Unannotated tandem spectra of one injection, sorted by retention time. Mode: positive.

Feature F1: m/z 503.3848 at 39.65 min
major: 281.0477,377.1884,443.2467,447.4085,485.3644,486.4385,494.9412
minor: 149.1609,194.0243,221.0167,239.1923,247.0504,253.0498,285.2096,292.2802,313.1212,320.1743,335.3788,363.4274,365.2885,374.2719,383.3503,393.2802,415.1521,415.9753,429.2653,442.2629,445.1496,446.2063,459.3820,465.0113,475.2555,476.4587

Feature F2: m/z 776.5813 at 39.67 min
major: 184.0198,758.5637
minor: 270.1102,338.1091,427.0320,514.4507,640.1769,641.3743,660.1482,700.4854,714.4707,716.6427,717.3275,735.6406,752.1696,759.7272

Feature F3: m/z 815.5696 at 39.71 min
major: 184.0729,423.2705,815.5629
minor: 185.0772,415.2812

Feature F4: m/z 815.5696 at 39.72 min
major: 415.2618,423.1943,797.5417
minor: 183.9893,363.9873,415.9736,479.4342,596.4304,696.4259,730.7301,741.7654,753.6053,755.7551,798.3093

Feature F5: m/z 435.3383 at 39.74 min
major: 276.1570,277.1701,290.1563,291.1727,320.8714,322.8768,324.8589
minor: 127.1259,128.1638,141.0837,142.1071,210.9331,275.1833,289.1335,323.9952,417.3084

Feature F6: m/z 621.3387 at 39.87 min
major: 225.0675,229.0988,239.0832,337.1927,415.1801
minor: 149.0363,161.0962,173.0363,271.2057,279.1147,281.1302,285.1611,295.1456,351.2082,433.1542,509.1849,565.2872

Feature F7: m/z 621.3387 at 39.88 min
major: 225.0240,415.1599,433.1424,509.2077,565.3392
minor: 215.1328,229.0494,239.0799,271.1646,335.2567,337.1953,416.1364,479.0819

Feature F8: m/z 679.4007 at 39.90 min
major: 184.0729,537.1328,621.3464
minor: 133.0858,185.0769,225.0640,309.2783,415.1744

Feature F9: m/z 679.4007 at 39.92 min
major: 309.2005,311.2628,327.1391,367.2014,492.4323,499.4283,500.5357,505.6783,535.2797,561.0067,598.5867,633.5923,648.2113,660.3752,661.6564
minor: 349.1962,417.3062

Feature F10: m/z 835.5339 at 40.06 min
major: 183.9963,434.4069,479.1258,481.1330,493.3401,497.8486,535.6750,694.3436,707.1017,737.7842,748.7648,749.6177,750.2769,771.1578,775.6074,776.5328,777.6088,816.6676,817.6515,818.2919,832.1517
minor: 467.2122,471.2446,524.2039,575.6373,615.6112,619.3396,635.5422,660.5867,673.9692,755.4352,791.4344,815.4182,819.4347

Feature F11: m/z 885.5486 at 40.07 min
major: 184.0730,283.0177,625.5181
minor: 185.0766,284.0227,285.0237,287.2359,313.2742,339.2895,369.2777

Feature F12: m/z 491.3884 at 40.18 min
major: 343.2020,400.9708,403.0345,431.2780,434.0683,445.4498,452.9786,455.1326,473.3939,476.8829,489.3647
minor: 147.0561,198.1335,240.7403,264.8036,320.1570,347.3902,359.9217,363.3924,398.1779,413.3180,427.4573,435.2819,443.9651,447.8900,448.5027,462.3636,470.5474

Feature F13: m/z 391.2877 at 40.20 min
major: 195.1009,317.0944,328.2166,345.0905,373.3002
minor: 133.0171,149.0337,177.1955,207.1454,219.0125,244.9875,303.0617,307.1805,363.4041,374.1973

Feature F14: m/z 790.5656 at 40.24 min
major: 184.0739,541.5246,567.5428,622.3046,660.6056,690.4764,712.1073,717.5408,718.4993,727.1011,745.2006,772.4387,773.5712
minor: 185.1620,207.0931,212.9710,346.1136,455.0692,463.4802,505.2518,534.2057,661.6724,664.3289,666.6680,691.3579,692.4996,730.7308,731.5363,734.8013,781.2217

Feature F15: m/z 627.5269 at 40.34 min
major: 339.3193,340.2293,341.2976
minor: 204.1882,205.1120,269.2446,270.1878,345.3051

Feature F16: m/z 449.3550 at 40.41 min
major: 85.0748,141.0537,142.0606,289.1551,290.1461,291.1689,307.1475,308.1527,309.2334,431.2783,432.2580
minor: 143.1647,155.0998,167.0282,168.0072,243.0468,253.0950,318.9879,329.3344,335.3885,361.3053,389.2251,393.2949,401.2415,417.2367

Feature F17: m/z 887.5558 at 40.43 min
major: 625.6152,626.5918,627.6340,869.6611
minor: 330.3179,606.3521,624.3602,628.6627,802.4406,827.5173,855.5122

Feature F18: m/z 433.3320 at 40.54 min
major: 275.1836,289.1594,320.8698,322.9021
minor: 99.0992,127.1478,141.1339,149.0430,208.9394,210.9226,307.2599,318.9758,322.1809

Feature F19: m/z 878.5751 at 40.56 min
major: 184.0730,286.9899
minor: 305.0004,506.0329

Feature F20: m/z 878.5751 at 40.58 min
major: 286.9420,819.9591,860.6759
minor: 339.3134,442.6566,491.0908,530.4266,540.3014,541.1752,550.1720,554.2634,592.3175,594.1392,595.5027,617.1861,623.3627,625.2333,661.1445,670.6504,678.9270,717.2606,767.4421,783.6318,797.8037,818.5532,822.5239,834.7605,835.4631,837.3132,840.3910,850.2665,851.4827

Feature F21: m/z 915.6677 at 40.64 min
major: 469.3870,830.6138,869.9142,910.0867
minor: 311.2104,335.1809,431.1699,482.1859,577.2706,589.2963,601.4310,641.2137,647.7225,650.5850,651.5173,654.7159,669.1265,672.1577,673.3682,674.0150,717.3721,740.7590,752.2726,797.3951,812.6466,829.6162,831.7889,855.5443,873.4081,877.9208,882.1733,887.4218,897.5800,898.4424,905.0084,907.6508

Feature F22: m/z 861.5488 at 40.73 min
major: 211.0281,255.0938,366.1539,443.5073,504.0231,524.3070,565.1351,578.4514,579.0999,601.3756,633.5731,699.5272,700.6626,711.6866,732.4268,774.6412,806.1550,811.4666,824.9756,825.6058,843.4785
minor: 351.2551,389.3818,523.2814,737.7960,764.7864

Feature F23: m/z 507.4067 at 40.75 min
major: 224.9801,409.3260,447.3147,451.1740,489.3892,490.2801
minor: 179.0313,189.0933,232.2490,241.0298,271.1210,395.1768,407.2342,413.1775,416.2007,417.2958,419.2062,429.4192,437.4163,445.2343,449.2285,462.1100,463.3126,471.4499,477.3389,479.1422

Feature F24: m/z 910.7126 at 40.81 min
major: 184.0730,283.0188,284.0220,285.0233
minor: 119.0856,286.0284

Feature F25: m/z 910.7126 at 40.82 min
major: 282.9800,648.5616,649.5627,650.5308
minor: 283.9437,285.0339,627.6395,628.5430,647.7157,668.7081,892.3455

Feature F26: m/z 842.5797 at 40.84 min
major: 416.3514,418.2799,449.3918,450.3174,487.1838,506.3735,524.9141,581.8365,753.2742,783.6565
minor: 265.9758,324.7276,378.3329,437.6940,461.3335,464.4325,490.5977,503.1901,507.2438,518.5214,521.1709,569.6966,584.6099,619.4409,635.1071,643.7488,657.7768,671.9161,694.5164,741.7281,766.5665,768.6035,782.6813,818.1641,825.7395,826.3668

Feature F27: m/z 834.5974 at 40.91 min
major: 184.2037,396.4146,467.3582,496.7593,544.6461,550.4883,580.2396,606.6312,646.5983,649.5653,672.4471,680.5997,704.4230,746.3583,747.5612,748.3610,774.3479,775.6708,788.4589,804.3811,816.4930,826.0129
minor: 345.2149

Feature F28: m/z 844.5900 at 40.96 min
major: 659.6799,672.6029,732.4039,788.5504,826.5281
minor: 183.9932,264.1913,520.4478,562.5977,626.4332,650.4882,690.3999,746.9183,784.4025,785.7418,787.6123,798.6443

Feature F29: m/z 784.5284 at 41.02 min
major: 184.0731,219.1742,220.1774
minor: 163.1120,203.1424,260.1642

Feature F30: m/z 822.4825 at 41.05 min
major: 386.1876,444.2708,483.4979,484.3553,485.5243,487.1789,518.3865,604.4144,650.5991,669.4329,681.6213,725.6165,804.6428,808.2960
minor: 343.0458,471.7708,605.2875,649.5684,724.7098,746.3242,776.8022

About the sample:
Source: Homo sapiens
Acquired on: LTQ Orbitrap Velos
Sample: material: cultured lung cells, lipid extract; time: 12 h; treatment: pandemic H1N1 influenza virus (Cal04); strain: Calu-3; method: lipidomics LC-MS/MS, positive mode, C18 column, LTQ Orbitrap Velos; extract: MPLEx chloroform/methanol, organic phase (lipids)
Project: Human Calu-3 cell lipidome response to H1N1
